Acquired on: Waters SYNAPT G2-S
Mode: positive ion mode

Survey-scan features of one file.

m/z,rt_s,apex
267.101,184,2.6e3
365.102,184,2.4e3
339.123,184,1.5e3
211.170,184,6.7e2
227.071,184,3.8e2
662.154,185,3.5e3
175.148,185,8.0e2
193.158,185,7.3e2
245.155,185,5.3e2
187.008,185,4.2e2
561.065,185,3.8e2
435.113,186,5.1e3
547.069,186,4.7e3
465.073,186,3.6e3
464.067,186,3.3e3
244.028,186,2.7e3
411.155,186,2.2e3
319.060,186,1.5e3
692.121,186,1.0e3
413.214,186,1.0e3
246.044,186,8.4e2
212.089,186,7.7e2
215.003,186,4.1e2
200.039,186,3.6e2
181.087,187,1.3e3
304.060,187,1.2e3
250.046,187,1.0e3
113.987,187,7.8e2
207.102,187,7.1e2
455.190,187,4.9e2
249.114,187,4.5e2
132.081,187,4.2e2
273.076,188,4.2e3
335.101,188,8.3e2
341.997,188,5.5e2
376.223,188,5.3e2
471.089,188,4.2e2
255.134,189,7.1e3
192.102,189,6.7e3
237.124,189,4.0e3
279.134,189,2.4e3
150.092,189,6.7e2
283.166,189,3.8e2
204.103,190,1.2e3
205.087,190,5.6e2
193.124,190,4.0e2
147.045,191,6.4e3
339.123,191,6.3e3
255.102,191,5.8e3
859.241,191,5.8e3
285.112,191,4.5e3
401.123,191,4.3e3
226.144,191,4.1e3
347.092,191,3.9e3
875.208,191,2.9e3
263.055,191,2.8e3
149.060,191,2.3e3
189.055,191,2.2e3
219.065,191,2.2e3
165.055,191,2.0e3
337.107,191,1.5e3
517.113,191,1.4e3
137.060,191,1.3e3
473.053,191,1.2e3
151.112,191,1.2e3
503.087,191,1.1e3
555.047,191,1.1e3
105.070,191,1.0e3
135.044,191,8.9e2
321.113,191,8.4e2
121.065,191,8.2e2
199.022,191,7.1e2
173.060,191,6.9e2
201.055,191,6.7e2
217.050,191,6.4e2
194.066,191,6.2e2
379.223,191,4.9e2
265.084,191,4.3e2
269.136,192,9.6e2
165.128,192,8.5e2
211.133,192,5.9e2
463.099,192,4.2e2
240.160,193,2.3e3
259.096,193,1.6e3
345.151,193,5.4e2
1132.116,193,4.0e2
457.113,193,4.0e2
163.112,194,6.2e3
121.102,194,2.9e3
110.061,194,2.8e3
260.126,194,2.3e3
135.117,194,2.0e3
191.143,194,1.4e3
145.101,194,1.1e3
294.109,194,9.7e2
280.152,194,9.3e2
119.086,194,8.3e2
209.153,194,7.9e2
147.117,194,6.4e2
109.065,194,5.9e2
220.133,194,5.9e2
173.133,194,5.7e2
425.178,194,5.5e2
135.082,194,4.5e2
294.100,194,4.0e2
287.197,196,2.3e3
309.178,196,1.9e3
106.065,196,1.7e3
257.081,196,5.3e2
266.139,197,2.4e3
235.133,197,1.7e3
217.122,197,1.3e3
149.096,197,9.8e2
189.127,197,9.7e2
207.139,197,7.3e2
191.107,197,5.6e2
306.131,197,5.6e2
171.117,197,4.4e2
267.158,197,3.9e2
507.113,198,2.3e3
412.143,198,2.3e3
396.111,198,1.7e3
192.104,198,4.8e2
254.139,198,4.1e2
181.123,199,2.2e3
459.127,199,2.0e3
477.103,199,1.0e3
258.170,199,9.2e2
325.085,199,6.5e2
175.148,199,5.0e2
325.026,199,4.7e2
139.113,199,4.0e2
224.129,199,4.0e2
227.060,200,3.2e3
415.164,200,2.8e3
242.082,200,1.6e3
211.094,200,1.5e3
280.152,200,1.3e3
287.092,200,1.2e3
139.007,200,6.9e2
103.056,200,6.7e2
233.077,200,6.3e2
220.099,200,5.4e2
243.032,200,4.1e2
261.121,201,3.9e3
161.060,201,1.4e3
569.192,201,1.0e3
251.126,201,7.9e2
199.181,201,6.8e2
280.096,201,5.7e2
265.142,201,4.5e2
365.121,202,4.5e3
197.129,202,4.3e3
360.165,202,3.7e3
307.118,202,3.2e3
194.066,202,1.8e3
273.112,202,1.1e3
471.126,202,1.0e3
381.094,202,8.3e2
167.107,202,8.1e2
336.025,202,8.0e2
153.055,202,6.4e2
251.056,202,6.1e2
199.021,202,5.9e2
337.160,202,5.3e2
233.118,202,5.3e2
281.150,202,5.2e2
311.183,202,4.7e2
226.145,203,1.1e3
271.060,203,1.1e3
295.152,203,5.7e2
151.113,203,4.9e2
374.252,203,3.5e2
460.212,204,2.1e3
293.021,204,4.6e2
277.047,205,3.5e3
197.081,205,1.5e3
293.138,205,1.5e3
358.223,205,7.8e2
509.164,205,7.8e2
253.087,205,4.0e2
493.032,205,3.9e2
130.065,206,2.6e3
252.033,206,1.4e3
165.092,206,1.2e3
176.071,206,1.1e3
197.117,206,1.0e3
413.995,206,6.0e2
279.170,206,5.2e2
121.029,206,4.6e2
337.022,206,3.8e2
238.106,207,2.7e3
141.091,207,2.1e3
193.086,207,1.8e3
282.113,207,1.3e3
216.123,207,9.0e2
198.113,207,8.9e2
170.118,207,8.4e2
151.076,207,4.6e2
290.100,207,4.5e2
141.959,207,3.5e2
335.022,208,4.3e3
508.181,208,2.8e3
513.136,208,1.5e3
247.133,208,1.3e3
229.123,208,1.1e3
278.051,208,6.9e2
339.018,208,6.9e2
254.070,208,6.0e2
297.112,208,5.7e2
230.140,208,4.8e2
191.143,208,4.8e2
390.980,208,4.3e2
173.083,209,3.7e3
172.076,209,3.3e3
218.118,209,3.1e3
204.138,209,2.3e3
186.092,209,2.1e3
188.107,209,1.5e3
145.089,209,1.5e3
144.081,209,1.4e3
411.161,209,6.6e2
204.103,209,4.8e2
160.076,209,4.4e2
252.121,209,3.9e2
342.055,210,6.5e3
209.117,210,3.9e3
218.079,210,2.5e3
235.133,210,1.8e3
360.065,210,1.1e3
106.065,210,1.1e3
168.102,210,1.1e3
356.243,210,8.5e2
181.086,210,7.7e2
132.081,210,4.9e2
178.086,210,4.1e2
135.081,210,3.9e2
195.100,212,1.2e3
385.183,212,9.4e2
237.159,212,8.9e2
382.046,212,8.1e2
205.086,212,6.2e2
109.101,212,5.7e2
215.129,212,3.7e2
252.159,213,6.3e2
256.155,214,4.1e3
271.060,214,3.0e3
278.136,214,2.5e3
238.144,214,1.2e3
541.095,214,1.0e3
181.122,214,8.4e2
374.253,214,7.8e2
163.112,214,7.5e2
135.117,214,7.0e2
210.149,214,6.3e2
383.167,214,5.5e2
471.155,214,4.6e2
156.066,214,4.0e2
133.102,215,4.5e3
211.170,215,2.6e3
425.153,215,2.6e3
193.159,215,2.6e3
119.086,215,1.7e3
369.191,215,1.6e3
387.202,215,1.3e3
233.151,215,7.1e2
523.114,215,6.4e2
213.078,215,5.6e2
485.181,215,3.9e2
759.160,215,3.6e2
285.076,216,2.1e3
153.092,216,1.4e3
369.116,216,1.3e3
125.096,216,7.0e2
341.218,216,6.7e2
179.107,217,2.0e3
294.131,217,1.9e3
254.139,217,1.8e3
209.118,217,1.4e3
308.148,217,1.2e3
272.150,217,1.0e3
268.154,217,8.9e2
151.112,217,8.7e2
337.037,217,6.4e2
208.134,217,3.7e2
372.238,218,3.4e3
461.109,218,5.7e2
207.066,219,6.4e2
165.055,219,6.4e2
345.153,219,5.3e2
265.141,219,5.1e2
385.183,219,4.6e2
286.080,219,4.1e2
376.212,219,3.9e2
513.139,220,9.2e2
163.075,220,4.9e2
207.102,221,4.6e2
221.116,222,6.2e2
459.221,222,4.0e2
416.264,222,3.9e2
281.150,223,7.0e3
239.139,223,2.4e3
134.097,223,2.2e3
221.128,223,1.2e3
176.107,223,1.2e3
263.140,223,9.8e2
308.118,224,3.3e3
267.121,224,1.5e3
368.149,224,1.4e3
151.112,224,1.3e3
148.113,224,1.2e3
249.147,224,1.1e3
195.100,224,8.4e2
407.087,224,7.5e2
297.167,224,6.4e2
309.127,224,6.1e2
121.102,224,5.1e2
406.084,224,5.0e2
262.111,224,4.9e2
383.113,224,4.6e2
193.134,224,4.3e2
237.110,224,4.3e2
211.144,224,3.6e2
267.136,224,3.6e2
153.128,225,6.5e3
149.133,225,6.5e3
206.154,225,5.6e3
195.138,225,4.6e3
495.237,225,4.1e3
118.050,225,3.2e3
133.102,225,2.8e3
293.136,225,2.6e3
159.117,225,1.9e3
224.165,225,1.8e3
182.082,225,1.5e3
235.133,225,1.4e3
107.086,225,1.3e3
273.112,225,1.2e3
466.171,225,1.2e3
323.184,225,1.0e3
100.040,225,9.8e2
188.128,225,8.0e2
324.088,225,6.6e2
131.086,225,6.2e2
105.071,225,6.1e2
189.129,225,5.5e2
210.149,225,5.5e2
181.086,225,5.1e2
471.125,225,5.1e2
217.123,225,5.0e2
118.066,225,4.9e2
253.142,225,4.4e2
123.045,225,4.2e2
113.987,225,4.0e2
150.093,225,3.9e2
117.070,225,3.9e2
299.055,226,5.2e3
210.111,226,3.0e3
226.076,226,2.3e3
311.143,226,2.2e3
286.107,226,1.4e3
314.136,226,7.5e2
232.092,226,7.3e2
291.120,226,6.7e2
276.123,226,4.7e2
384.120,226,4.5e2
481.250,226,3.8e2
136.077,226,3.6e2
507.113,228,1.7e3
209.118,228,1.7e3
397.182,228,7.8e2
407.168,228,6.2e2
209.153,228,5.7e2
203.110,229,5.6e3
125.096,229,3.9e3
220.137,229,1.7e3
143.107,229,1.3e3
216.139,229,6.7e2
163.112,229,6.5e2
191.144,229,6.2e2
326.196,230,1.1e3
278.136,230,9.4e2
238.145,230,8.9e2
156.066,230,7.3e2
136.062,230,4.4e2
251.164,231,1.2e3
291.158,231,9.2e2
249.074,232,2.7e3
167.071,232,2.5e3
121.066,232,2.3e3
247.134,232,1.6e3
343.222,232,1.1e3
219.138,232,7.4e2
233.154,232,6.7e2
463.219,232,4.1e2
265.143,233,1.8e3
376.269,233,1.3e3
293.137,233,8.4e2
196.955,233,5.7e2
370.220,233,5.0e2
